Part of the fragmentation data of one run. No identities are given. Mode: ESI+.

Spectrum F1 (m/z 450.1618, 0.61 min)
S, > 50 %:
137.046
M, 15–50 %:
322.079, 269.089, 132.103
W, ≤ 15 %:
276.070, 270.104, 270.080, 258.063, 212.053, 138.049, 138.024, 130.048

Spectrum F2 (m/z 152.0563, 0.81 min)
S, > 50 %:
152.056
W, ≤ 15 %:
135.062, 135.032, 128.089, 128.020, 123.013

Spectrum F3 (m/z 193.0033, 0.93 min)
S, > 50 %:
193.005
M, 15–50 %:
183.013, 174.990, 147.068, 146.999, 128.988
W, ≤ 15 %:
174.966, 166.991, 162.968, 156.986, 149.016, 148.990, 146.059, 146.033, 136.951, 132.959, 132.100, 84.961

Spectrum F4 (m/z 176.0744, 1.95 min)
S, > 50 %:
176.074
M, 15–50 %:
159.049, 87.028
W, ≤ 15 %:
167.023, 165.006, 148.031, 147.990, 135.004, 130.024, 129.053, 128.982, 125.020, 124.971, 117.077, 116.068, 113.044, 96.914, 86.991, 86.957

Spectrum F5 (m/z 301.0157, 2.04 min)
S, > 50 %:
221.059
M, 15–50 %:
223.057, 205.002, 204.035, 187.098, 186.092, 185.080
W, ≤ 15 %:
269.145, 264.089, 256.169, 254.906, 233.017, 222.061, 222.042, 220.967, 220.897, 218.027, 213.122, 206.178, 191.112, 189.098, 184.070, 171.144, 169.032, 163.037, 160.089, 158.069, 157.130, 136.066, 127.088, 123.035, 118.058, 107.061

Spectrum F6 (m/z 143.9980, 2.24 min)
S, > 50 %:
143.999, 116.062, 115.055, 84.961
M, 15–50 %:
127.067, 118.061, 116.968, 98.097

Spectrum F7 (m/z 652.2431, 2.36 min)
S, > 50 %:
652.241, 634.240, 472.180, 310.129
M, 15–50 %:
635.230, 473.185, 323.138, 292.121, 264.125, 244.102, 166.087, 143.059
W, ≤ 15 %:
548.792, 535.993, 502.086, 475.196, 474.179, 448.526, 396.080, 358.021, 352.138, 337.104, 311.126, 300.922, 294.134, 292.090, 283.135, 274.103, 236.122, 214.042, 178.090, 167.091, 144.078, 130.068, 129.073, 119.035

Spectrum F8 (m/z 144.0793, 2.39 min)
S, > 50 %:
144.082
W, ≤ 15 %:
125.990, 118.065, 117.068, 115.053, 114.057, 98.060, 85.027, 84.961

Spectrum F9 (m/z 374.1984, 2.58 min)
S, > 50 %:
374.197, 185.164
M, 15–50 %:
262.140, 213.163, 129.104, 86.096
W, ≤ 15 %:
367.680, 366.711, 365.685, 365.179, 362.159, 354.203, 352.192, 330.062, 300.188, 274.104, 263.147, 262.168, 255.163, 253.177, 245.110, 228.131, 215.059, 213.141, 209.090, 197.055, 173.017, 169.977, 157.099, 152.057, 145.064, 139.092, 130.085, 120.080, 102.054, 84.048

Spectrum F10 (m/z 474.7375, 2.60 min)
S, > 50 %:
474.737
M, 15–50 %:
465.728, 213.161, 185.164, 129.103
W, ≤ 15 %:
473.213, 472.774, 472.514, 466.280, 460.979, 458.142, 452.726, 448.350, 448.188, 446.182, 427.191, 426.208, 417.893, 361.187, 346.175, 343.170, 331.158, 313.148, 300.188, 244.130, 227.125, 226.119, 216.102, 178.101, 139.088, 136.062, 133.063, 86.094

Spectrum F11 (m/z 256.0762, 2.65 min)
S, > 50 %:
112.049
W, ≤ 15 %:
254.101, 240.096, 239.017, 225.099, 221.095, 219.935, 219.126, 213.083, 212.008, 211.016, 167.091, 162.089, 139.035, 137.009, 134.061, 133.874, 133.054, 129.100, 86.095, 84.082

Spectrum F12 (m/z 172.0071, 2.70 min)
S, > 50 %:
172.007
W, ≤ 15 %:
154.999, 154.011, 150.012, 149.939, 144.049, 133.012, 132.008, 131.003, 130.973, 126.057, 113.017, 85.029, 84.960, 84.083

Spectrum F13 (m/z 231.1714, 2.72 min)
S, > 50 %:
231.170
W, ≤ 15 %:
229.046, 225.030, 215.154, 213.936, 213.115, 208.968, 207.962, 206.063, 204.985, 202.968, 196.117, 190.993, 189.960, 186.805, 186.157, 185.035, 180.088, 178.094, 171.990, 166.086, 161.964, 160.059, 157.072, 156.077, 156.047, 144.954, 140.964, 135.047, 132.101, 129.099, 115.051, 110.075, 100.124, 86.095, 76.043

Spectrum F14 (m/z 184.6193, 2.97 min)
S, > 50 %:
110.073
M, 15–50 %:
166.979, 160.977, 156.073, 148.039, 93.044, 93.022, 86.097
W, ≤ 15 %:
166.014, 164.121, 161.971, 155.838, 139.034, 138.052, 117.966, 117.939, 113.967, 98.972, 83.058

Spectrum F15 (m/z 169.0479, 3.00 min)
S, > 50 %:
169.046
W, ≤ 15 %:
152.946, 148.011, 146.996, 133.066, 125.073, 124.922, 116.967, 110.976, 84.953

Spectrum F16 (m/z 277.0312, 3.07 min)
S, > 50 %:
146.026
M, 15–50 %:
277.027, 205.096, 188.075, 132.011, 100.023
W, ≤ 15 %:
275.160, 269.769, 262.320, 259.130, 258.841, 255.152, 249.121, 247.104, 226.929, 215.112, 148.021, 147.037, 146.056, 145.885, 136.016, 114.072, 110.072, 97.030

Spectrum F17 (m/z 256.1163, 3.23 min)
S, > 50 %:
256.120
W, ≤ 15 %:
248.162, 237.121, 236.100, 232.091, 222.068, 213.046, 209.099, 198.042, 190.058, 166.066, 163.108, 155.085, 150.055, 145.089, 137.080, 136.077, 135.092, 113.921, 110.073, 86.096

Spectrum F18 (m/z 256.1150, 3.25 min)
S, > 50 %:
256.113
W, ≤ 15 %:
254.056, 240.127, 239.038, 237.174, 233.032, 225.045, 218.217, 216.083, 212.141, 211.007, 210.147, 202.089, 195.097, 166.085, 156.107, 146.994, 138.033, 136.078, 130.084, 127.962, 120.064, 102.055

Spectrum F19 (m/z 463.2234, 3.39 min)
S, > 50 %:
461.214, 349.207, 258.097, 156.076, 129.104, 120.081, 110.072, 86.098
M, 15–50 %:
461.717, 457.245, 456.919, 456.502, 371.151, 359.163, 358.660, 338.744, 333.706, 318.172, 301.148, 300.045, 287.147, 255.112, 235.130, 226.151, 212.125, 191.118, 180.105, 171.115, 169.136, 144.078, 141.106, 136.074, 133.058, 116.073, 87.099, 84.082

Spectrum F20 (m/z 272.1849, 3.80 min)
S, > 50 %:
272.185
W, ≤ 15 %:
269.123, 263.990, 257.141, 256.168, 255.123, 254.145, 233.081, 230.994, 225.046, 222.119, 220.995, 216.975, 214.114, 213.104, 208.121, 202.087, 199.028, 195.084, 194.083, 194.059, 184.990, 182.789, 168.912, 156.074, 144.078, 134.004, 122.062, 85.028

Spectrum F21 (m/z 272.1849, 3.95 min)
S, > 50 %:
272.187
M, 15–50 %:
85.029
W, ≤ 15 %:
264.849, 253.226, 253.077, 229.078, 221.078, 213.113, 188.968, 186.995, 180.984, 170.058, 170.039, 166.002, 161.013, 160.989, 149.008, 147.114, 144.100, 144.053, 140.072, 138.025, 127.068, 127.043, 125.102, 122.024, 116.069, 83.080

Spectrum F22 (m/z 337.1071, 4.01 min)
S, > 50 %:
335.149, 319.285, 314.155, 304.197, 288.099, 268.101, 262.292, 248.144, 247.773, 235.153, 231.937, 229.073, 226.131, 205.095, 204.127, 202.021, 200.048, 190.049, 187.029, 181.129, 173.128, 168.906, 165.065, 157.120, 151.022, 148.010, 132.963, 86.099
M, 15–50 %:
282.085, 252.018, 231.063, 204.058, 179.096, 148.059, 87.104

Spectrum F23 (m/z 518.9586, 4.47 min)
S, > 50 %:
133.060, 129.102, 86.097
M, 15–50 %:
445.269, 421.234, 237.137, 226.158, 201.123, 171.114, 159.087, 134.068
W, ≤ 15 %:
517.296, 516.297, 515.619, 508.870, 507.940, 506.300, 486.038, 473.931, 469.813, 437.235, 337.677, 337.119, 297.198, 289.015, 263.148, 242.197, 200.137, 187.082, 181.062, 168.107, 143.119

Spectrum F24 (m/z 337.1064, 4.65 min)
S, > 50 %:
337.106
W, ≤ 15 %:
335.129, 328.119, 325.105, 315.989, 307.110, 299.060, 290.214, 289.225, 285.030, 273.167, 255.985, 255.062, 243.014, 239.148, 237.073, 223.014, 214.121, 201.122, 184.986, 184.073, 154.116, 148.108, 147.905, 144.865, 136.935, 135.083, 122.072, 120.079, 110.907, 107.073

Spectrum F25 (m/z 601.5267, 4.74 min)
S, > 50 %:
129.102, 86.097
M, 15–50 %:
599.641, 599.335, 598.661, 598.024, 597.206, 595.733, 595.683, 588.332, 585.837, 566.301, 553.806, 553.313, 538.228, 509.765, 426.225, 409.189, 397.191, 379.212, 347.684, 337.162, 309.168, 300.933, 255.142, 226.148, 226.122, 192.075, 185.088, 157.143, 155.082, 133.060, 127.080, 120.084, 102.058, 87.099

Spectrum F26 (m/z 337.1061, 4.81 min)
S, > 50 %:
337.104
M, 15–50 %:
321.787, 313.107, 300.036, 229.064, 130.994
W, ≤ 15 %:
331.224, 319.271, 304.961, 278.121, 272.091, 271.860, 249.979, 238.987, 236.100, 231.102, 227.170, 220.835, 218.069, 196.094, 184.061, 181.075, 180.966, 180.067, 175.155, 169.004, 151.974, 149.061, 147.107, 137.098

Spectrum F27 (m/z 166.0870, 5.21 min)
S, > 50 %:
166.089
M, 15–50 %:
123.070
W, ≤ 15 %:
162.003, 161.039, 151.069, 150.089, 143.994, 138.092, 138.053, 136.042, 125.990, 125.075, 106.063, 102.974, 84.959, 80.052

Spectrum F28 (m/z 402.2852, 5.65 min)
S, > 50 %:
402.287
M, 15–50 %:
144.102
W, ≤ 15 %:
394.652, 362.662, 361.183, 359.030, 358.943, 355.161, 354.149, 342.212, 327.226, 325.200, 318.107, 306.969, 297.086, 296.933, 293.175, 285.114, 281.110, 275.082, 241.179, 227.064, 224.249, 219.108, 217.041, 214.181, 207.007, 163.143, 155.147, 149.085, 146.109, 145.091, 137.130, 116.071, 114.961, 89.020

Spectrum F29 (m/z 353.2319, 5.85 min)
S, > 50 %:
353.230
W, ≤ 15 %:
351.206, 342.220, 333.198, 331.075, 317.177, 311.963, 294.015, 292.982, 291.140, 283.194, 283.129, 266.009, 255.216, 247.121, 244.055, 240.031, 233.155, 222.969, 220.066, 203.084, 188.098, 179.049, 173.107, 163.079, 151.066, 149.038, 147.008, 129.068, 85.028, 83.041

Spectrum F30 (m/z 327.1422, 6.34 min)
S, > 50 %:
327.143
W, ≤ 15 %:
325.200, 325.089, 283.144, 281.139, 279.075, 274.018, 269.052, 257.008, 253.071, 252.941, 252.030, 251.019, 239.038, 238.104, 216.938, 197.012, 194.072, 187.998, 181.008, 163.139, 150.129, 149.100, 106.073, 99.078

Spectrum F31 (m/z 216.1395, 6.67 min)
S, > 50 %:
216.137
W, ≤ 15 %:
211.023, 206.037, 204.930, 198.125, 195.027, 193.004, 188.978, 188.105, 187.094, 187.030, 173.958, 173.122, 173.077, 165.006, 164.062, 163.057, 159.120, 153.003, 146.096, 133.028, 97.106, 93.074

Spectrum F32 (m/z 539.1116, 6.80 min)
S, > 50 %:
539.112
W, ≤ 15 %:
536.342, 525.279, 520.350, 515.326, 498.748, 497.317, 488.825, 482.109, 480.093, 461.080, 452.089, 451.489, 429.985, 426.097, 422.084, 421.079, 408.071, 405.053, 359.156, 359.089, 358.158, 347.147, 331.056, 315.158, 229.165, 189.167, 185.133, 184.076, 182.068, 178.060, 171.118, 137.002, 127.057, 125.000, 104.107

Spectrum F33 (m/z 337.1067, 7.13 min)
S, > 50 %:
337.107
M, 15–50 %:
335.223
W, ≤ 15 %:
331.198, 326.942, 319.289, 317.208, 299.023, 291.234, 284.002, 271.208, 267.048, 265.170, 264.917, 262.921, 255.128, 251.994, 247.148, 247.047, 244.050, 239.124, 237.009, 233.151, 232.076, 227.078, 221.065, 207.015, 205.040, 189.125, 186.058, 182.020, 171.107, 162.117, 136.932, 131.003, 120.981, 75.917

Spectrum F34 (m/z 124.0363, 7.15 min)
S, > 50 %:
123.056
M, 15–50 %:
124.042
W, ≤ 15 %:
124.097, 124.055, 123.021

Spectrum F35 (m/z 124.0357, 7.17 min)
S, > 50 %:
123.056
M, 15–50 %:
124.059, 124.040
W, ≤ 15 %:
124.091

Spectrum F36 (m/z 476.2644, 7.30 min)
S, > 50 %:
415.213, 119.086
M, 15–50 %:
476.262, 281.135, 135.083
W, ≤ 15 %:
474.749, 473.753, 459.335, 458.354, 437.187, 432.530, 416.216, 416.071, 415.151, 399.333, 385.169, 369.189, 367.148, 349.179, 342.119, 295.115, 293.960, 284.101, 271.001, 184.073, 148.904, 147.070, 136.084, 133.060, 125.024, 120.090, 117.055, 91.054

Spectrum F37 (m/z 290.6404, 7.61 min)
S, > 50 %:
240.097, 184.076, 136.934
M, 15–50 %:
282.138, 261.102, 261.058, 258.052, 257.807, 254.991, 252.083, 248.014, 245.095, 244.027, 243.099, 235.992, 215.051, 214.871, 211.063, 210.969, 206.070, 172.958, 171.097, 147.119, 134.855, 134.090, 119.089, 86.094
W, ≤ 15 %:
281.100

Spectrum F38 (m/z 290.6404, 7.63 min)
S, > 50 %:
184.074, 104.114
M, 15–50 %:
288.285, 279.915, 278.784, 276.142, 268.105, 261.023, 254.991, 240.104, 228.978, 221.988, 218.143, 210.044, 205.039, 202.943, 197.042, 180.958, 180.939, 175.114, 172.986, 172.015, 171.946, 167.023, 154.944, 149.014, 147.118, 145.106, 112.989, 98.977, 86.099

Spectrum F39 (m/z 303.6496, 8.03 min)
S, > 50 %:
184.075
M, 15–50 %:
289.156, 255.997, 248.979, 241.943, 218.134, 212.246, 209.049, 182.021, 170.945, 154.941, 133.066, 124.998, 117.071, 93.068
W, ≤ 15 %:
299.123, 296.163, 264.122, 262.024, 256.270, 251.905, 246.980, 240.101, 228.891, 216.986, 208.798, 186.998, 171.013, 104.104, 85.902

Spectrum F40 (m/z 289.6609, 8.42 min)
S, > 50 %:
287.002, 280.902, 256.006, 255.989, 240.099, 216.975, 184.071, 174.034, 127.993
M, 15–50 %:
287.046, 286.034, 272.152, 269.098, 268.090, 254.998, 253.742, 239.117, 219.938, 217.044, 208.964, 196.936, 184.990, 181.022, 178.960, 171.012, 162.992, 154.998, 139.028, 111.116, 106.087, 95.085, 86.097

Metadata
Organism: Mus musculus
Acquired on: Bruker impact HD (Q-TOF)
Sample: material: placenta; time: embryonic day 17.5
Project: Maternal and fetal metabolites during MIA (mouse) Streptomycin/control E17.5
